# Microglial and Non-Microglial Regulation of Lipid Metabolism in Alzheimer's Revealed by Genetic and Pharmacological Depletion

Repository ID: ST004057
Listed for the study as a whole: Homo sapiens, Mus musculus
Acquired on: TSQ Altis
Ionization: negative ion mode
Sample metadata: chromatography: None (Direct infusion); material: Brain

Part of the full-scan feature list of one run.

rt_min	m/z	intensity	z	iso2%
0.78	880.1	5.7e4	-	-
0.78	872.3	5.4e4	-	-
0.78	604.5	5.0e4	-	-
0.78	696.6	4.8e4	-	-
0.78	949.0	4.0e4	1	-
0.78	974.0	3.8e4	-	-
0.78	921.9	3.7e4	-	-
0.79	864.1	8.4e4	-	-
0.79	850.7	7.2e4	-	-
0.79	846.8	6.6e4	-	-
0.79	986.9	5.3e4	-	-
0.79	801.4	4.7e4	-	-
0.80	602.8	6.5e4	-	-
0.80	875.0	6.5e4	-	-
0.80	916.2	5.0e4	-	-
0.80	648.6	4.4e4	-	-
0.82	649.4	7.6e4	-	-
0.82	756.2	6.4e4	-	-
0.82	671.9	5.4e4	-	-
0.82	924.8	5.3e4	1	-
0.82	946.4	5.0e4	-	-
0.82	959.3	4.7e4	-	-
0.82	934.8	4.6e4	-	-
0.82	859.0	4.2e4	-	-
0.83	865.3	7.8e4	-	-
0.83	659.0	7.2e4	-	-
0.83	967.6	6.0e4	-	-
0.83	652.0	5.5e4	-	-
0.83	665.7	4.1e4	-	-
0.83	948.3	4.1e4	-	-
0.83	999.2	3.3e4	-	-
0.84	630.5	6.6e4	-	-
0.84	799.9	6.4e4	-	-
0.84	705.0	5.9e4	-	-
0.84	614.5	5.6e4	-	-
0.84	942.1	5.4e4	-	-
0.84	972.7	5.3e4	-	-
0.84	997.6	4.7e4	-	-
0.84	965.3	4.3e4	-	-
0.84	933.2	4.2e4	-	-
0.86	786.2	9.8e4	-	-
0.86	718.5	9.0e4	-	-
0.86	621.7	6.2e4	-	-
0.86	859.5	5.6e4	-	-
0.86	851.1	5.0e4	-	-
0.86	696.2	4.8e4	-	-
0.86	923.3	4.5e4	-	-
0.87	627.9	7.0e4	-	-
0.87	635.2	5.4e4	-	-
0.87	995.0	4.8e4	1	-
0.87	968.2	4.2e4	-	-
0.88	665.0	5.7e4	-	-
0.88	613.4	5.2e4	-	-
0.90	711.2	9.5e4	-	-
0.90	669.0	7.6e4	-	-
0.91	900.0	5.6e4	-	-
0.92	827.0	8.8e4	-	-
0.92	681.8	7.1e4	-	-
0.92	893.7	4.8e4	-	-
0.92	988.2	3.6e4	-	-
0.94	616.9	6.4e4	-	-
0.94	957.9	4.7e4	-	-
0.94	976.0	3.7e4	-	-
0.95	950.0	3.0e4	-	-
0.96	698.1	7.6e4	-	-
